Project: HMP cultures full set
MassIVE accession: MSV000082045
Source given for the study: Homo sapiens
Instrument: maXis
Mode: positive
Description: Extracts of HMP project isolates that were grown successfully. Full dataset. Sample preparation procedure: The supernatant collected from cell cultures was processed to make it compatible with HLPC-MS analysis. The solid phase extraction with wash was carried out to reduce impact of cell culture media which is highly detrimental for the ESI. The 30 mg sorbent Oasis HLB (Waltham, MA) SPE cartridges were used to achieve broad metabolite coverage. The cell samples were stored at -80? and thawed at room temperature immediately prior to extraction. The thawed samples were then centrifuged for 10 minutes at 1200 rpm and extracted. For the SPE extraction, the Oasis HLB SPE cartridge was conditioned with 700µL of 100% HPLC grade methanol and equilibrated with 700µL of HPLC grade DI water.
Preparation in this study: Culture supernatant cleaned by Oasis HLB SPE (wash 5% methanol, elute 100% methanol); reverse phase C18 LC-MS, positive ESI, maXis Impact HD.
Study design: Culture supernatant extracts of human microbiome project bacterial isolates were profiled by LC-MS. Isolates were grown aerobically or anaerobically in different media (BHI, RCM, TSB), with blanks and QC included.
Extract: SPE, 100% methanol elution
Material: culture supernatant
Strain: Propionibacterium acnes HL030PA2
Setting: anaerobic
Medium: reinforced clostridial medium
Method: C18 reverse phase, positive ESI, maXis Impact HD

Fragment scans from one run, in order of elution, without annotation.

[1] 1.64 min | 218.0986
84.961 / 124 | 97.065 / 145 | 104.030 / 89 | 113.036 / 827 | 122.041 / 991 | 130.063 / 111 | 139.067 / 78 | 152.058 / 166 | 161.011 / 90 | 161.065 / 999
170.070 / 557 | 179.029 / 80 | 189.042 / 254 | 207.053 / 497

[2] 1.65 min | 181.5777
90.948 / 220 | 98.066 / 137 | 99.947 / 142 | 108.958 / 220 | 112.047 / 449 | 121.063 / 999 | 122.051 / 137 | 122.067 / 412 | 153.137 / 215 | 158.102 / 142
159.969 / 197 | 161.064 / 445 | 176.991 / 147 | 177.021 / 477

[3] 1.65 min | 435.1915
143.037 / 178 | 161.048 / 397 | 179.060 / 455 | 189.044 / 297 | 207.053 / 221 | 225.065 / 235 | 229.110 / 153 | 255.083 / 135 | 275.116 / 147 | 293.130 / 638
303.113 / 291 | 321.122 / 999 | 339.132 / 929 | 340.137 / 147

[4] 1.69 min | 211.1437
82.067 / 52 | 84.079 / 41 | 86.091 / 98 | 106.027 / 54 | 114.090 / 122 | 120.084 / 54 | 121.075 / 44 | 125.065 / 54 | 153.055 / 48 | 154.071 / 94
155.078 / 48 | 165.109 / 105 | 168.079 / 159 | 211.146 / 999

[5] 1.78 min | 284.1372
97.064 / 108 | 115.073 / 190 | 122.041 / 276 | 155.067 / 222 | 161.065 / 513 | 170.070 / 999 | 171.035 / 117 | 189.043 / 171 | 207.053 / 152 | 218.098 / 868
225.060 / 158 | 243.054 / 116 | 261.066 / 288 | 279.072 / 110

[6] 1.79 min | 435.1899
161.047 / 132 | 179.060 / 123 | 189.042 / 135 | 207.054 / 330 | 225.062 / 221 | 227.142 / 128 | 235.053 / 147 | 247.120 / 132 | 275.114 / 114 | 293.127 / 858
303.112 / 246 | 321.122 / 959 | 322.128 / 121 | 339.134 / 999

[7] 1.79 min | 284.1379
113.035 / 253 | 115.074 / 159 | 143.003 / 143 | 152.058 / 109 | 155.069 / 288 | 161.064 / 855 | 170.069 / 866 | 189.043 / 213 | 207.051 / 324 | 218.099 / 999
227.139 / 143 | 243.054 / 129 | 261.062 / 264 | 279.075 / 108

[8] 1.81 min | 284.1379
115.075 / 248 | 122.043 / 287 | 128.988 / 187 | 155.066 / 200 | 161.065 / 695 | 170.069 / 717 | 171.031 / 322 | 171.071 / 160 | 189.042 / 322 | 207.052 / 467
218.099 / 999 | 227.137 / 141 | 243.055 / 176 | 261.067 / 350

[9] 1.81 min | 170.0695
93.031 / 795 | 104.031 / 673 | 110.973 / 999 | 111.038 / 489 | 113.039 / 775 | 117.933 / 387 | 121.055 / 795 | 125.063 / 836 | 128.989 / 367 | 132.043 / 591
134.063 / 347 | 142.994 / 571 | 143.055 / 408 | 151.042 / 509

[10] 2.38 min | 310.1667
84.080 / 197 | 86.098 / 61 | 104.052 / 583 | 105.054 / 53 | 120.080 / 192 | 129.102 / 131 | 130.064 / 52 | 130.086 / 113 | 147.113 / 178 | 217.132 / 184
226.156 / 113 | 244.165 / 999 | 245.132 / 104 | 286.165 / 98

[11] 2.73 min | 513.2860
84.044 / 77 | 86.096 / 75 | 120.079 / 149 | 126.054 / 49 | 171.149 / 269 | 195.113 / 74 | 199.143 / 143 | 217.133 / 124 | 227.102 / 82 | 245.113 / 999
246.117 / 113 | 342.181 / 90 | 344.180 / 59 | 455.263 / 116

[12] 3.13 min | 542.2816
119.049 / 147 | 127.087 / 234 | 136.075 / 999 | 155.079 / 242 | 183.150 / 330 | 213.086 / 338 | 217.134 / 240 | 284.160 / 261 | 312.157 / 222 | 337.225 / 407
365.215 / 175 | 408.694 / 283 | 437.215 / 256 | 466.219 / 151

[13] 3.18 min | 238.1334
83.013 / 92 | 90.947 / 85 | 99.078 / 77 | 121.073 / 404 | 122.078 / 74 | 130.066 / 82 | 145.073 / 77 | 195.772 / 95 | 196.092 / 124 | 197.086 / 77
197.135 / 77 | 222.071 / 77 | 234.090 / 92 | 238.133 / 999

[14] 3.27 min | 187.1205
103.058 / 88 | 115.009 / 150 | 121.063 / 110 | 141.081 / 117 | 155.978 / 106 | 160.061 / 132 | 161.065 / 110 | 163.085 / 99 | 169.112 / 110 | 181.131 / 190
181.952 / 139 | 182.085 / 132 | 184.086 / 88 | 187.123 / 999

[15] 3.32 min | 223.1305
80.021 / 318 | 84.081 / 424 | 131.076 / 363 | 133.098 / 424 | 157.019 / 424 | 160.990 / 409 | 189.048 / 424 | 197.966 / 439 | 198.030 / 530 | 199.992 / 424
207.034 / 832 | 208.031 / 681 | 209.012 / 999 | 223.130 / 969

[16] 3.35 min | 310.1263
81.067 / 145 | 120.016 / 168 | 123.116 / 659 | 133.092 / 136 | 141.015 / 999 | 189.160 / 141 | 263.122 / 931 | 265.098 / 141 | 275.106 / 218 | 290.947 / 136
291.197 / 200 | 293.227 / 195 | 296.264 / 145 | 310.125 / 581

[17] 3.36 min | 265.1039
114.088 / 86 | 122.968 / 86 | 133.019 / 92 | 136.058 / 104 | 143.080 / 83 | 154.133 / 104 | 189.026 / 86 | 198.009 / 71 | 226.039 / 77 | 230.141 / 68
240.056 / 80 | 241.117 / 77 | 261.058 / 68 | 265.104 / 999

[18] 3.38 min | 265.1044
125.069 / 66 | 133.066 / 97 | 146.996 / 112 | 153.050 / 105 | 207.032 / 50 | 225.046 / 116 | 230.106 / 116 | 241.095 / 105 | 265.102 / 999

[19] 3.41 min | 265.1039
133.041 / 95 | 190.116 / 87 | 192.097 / 90 | 215.117 / 95 | 224.129 / 241 | 225.127 / 72 | 232.124 / 74 | 233.129 / 223 | 242.132 / 421 | 245.135 / 80
251.124 / 139 | 253.874 / 103 | 254.145 / 123 | 265.106 / 999

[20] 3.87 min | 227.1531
121.058 / 64 | 121.070 / 80 | 157.099 / 62 | 161.960 / 90 | 181.099 / 99 | 191.177 / 69 | 194.995 / 85 | 195.095 / 69 | 203.109 / 85 | 209.157 / 69
210.138 / 83 | 211.119 / 173 | 212.114 / 66 | 227.153 / 999

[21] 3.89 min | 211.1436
84.960 / 41 | 86.082 / 51 | 86.094 / 86 | 98.058 / 146 | 102.060 / 82 | 109.100 / 59 | 114.096 / 43 | 139.068 / 45 | 153.067 / 35 | 154.072 / 117
163.983 / 49 | 183.155 / 66 | 194.113 / 35 | 211.146 / 999

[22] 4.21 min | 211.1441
86.100 / 96 | 98.059 / 60 | 114.092 / 51 | 114.106 / 51 | 131.003 / 60 | 138.127 / 105 | 154.077 / 89 | 155.145 / 38 | 169.062 / 51 | 180.085 / 45
183.144 / 96 | 187.035 / 47 | 200.034 / 74 | 211.146 / 999

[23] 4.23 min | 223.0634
130.888 / 156 | 135.118 / 156 | 149.124 / 217 | 160.988 / 144 | 177.020 / 150 | 178.960 / 199 | 180.947 / 156 | 180.980 / 150 | 186.016 / 193 | 190.136 / 187
197.137 / 150 | 207.028 / 463 | 209.011 / 475 | 223.063 / 999

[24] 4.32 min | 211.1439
86.093 / 150 | 97.063 / 57 | 119.086 / 52 | 140.039 / 57 | 145.992 / 73 | 153.102 / 54 | 155.150 / 49 | 155.977 / 60 | 161.014 / 52 | 165.134 / 83
177.004 / 49 | 184.142 / 60 | 195.092 / 44 | 211.141 / 999

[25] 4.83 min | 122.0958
105.069 / 999 | 122.097 / 518

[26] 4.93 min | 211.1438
98.018 / 72 | 99.989 / 47 | 110.976 / 49 | 114.088 / 51 | 127.092 / 61 | 135.113 / 45 | 138.080 / 29 | 138.140 / 90 | 165.076 / 33 | 169.097 / 47
183.148 / 92 | 183.167 / 47 | 184.148 / 55 | 211.142 / 999

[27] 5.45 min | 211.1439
86.096 / 116 | 97.063 / 110 | 98.058 / 142 | 125.987 / 47 | 131.000 / 58 | 140.145 / 52 | 159.103 / 69 | 178.059 / 77 | 178.923 / 56 | 185.125 / 64
185.164 / 49 | 189.084 / 60 | 193.107 / 69 | 211.147 / 999

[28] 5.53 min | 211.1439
84.960 / 210 | 86.097 / 306 | 98.053 / 132 | 99.065 / 105 | 133.963 / 68 | 139.133 / 100 | 143.037 / 82 | 154.073 / 210 | 154.942 / 78 | 155.108 / 105
169.105 / 82 | 183.146 / 100 | 191.121 / 137 | 211.146 / 999

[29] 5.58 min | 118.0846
94.942 / 86 | 118.087 / 999

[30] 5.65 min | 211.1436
86.100 / 50 | 117.057 / 80 | 119.000 / 41 | 134.081 / 48 | 138.131 / 121 | 153.067 / 50 | 158.904 / 50 | 168.139 / 59 | 183.149 / 43 | 193.964 / 75
207.055 / 80 | 211.146 / 999
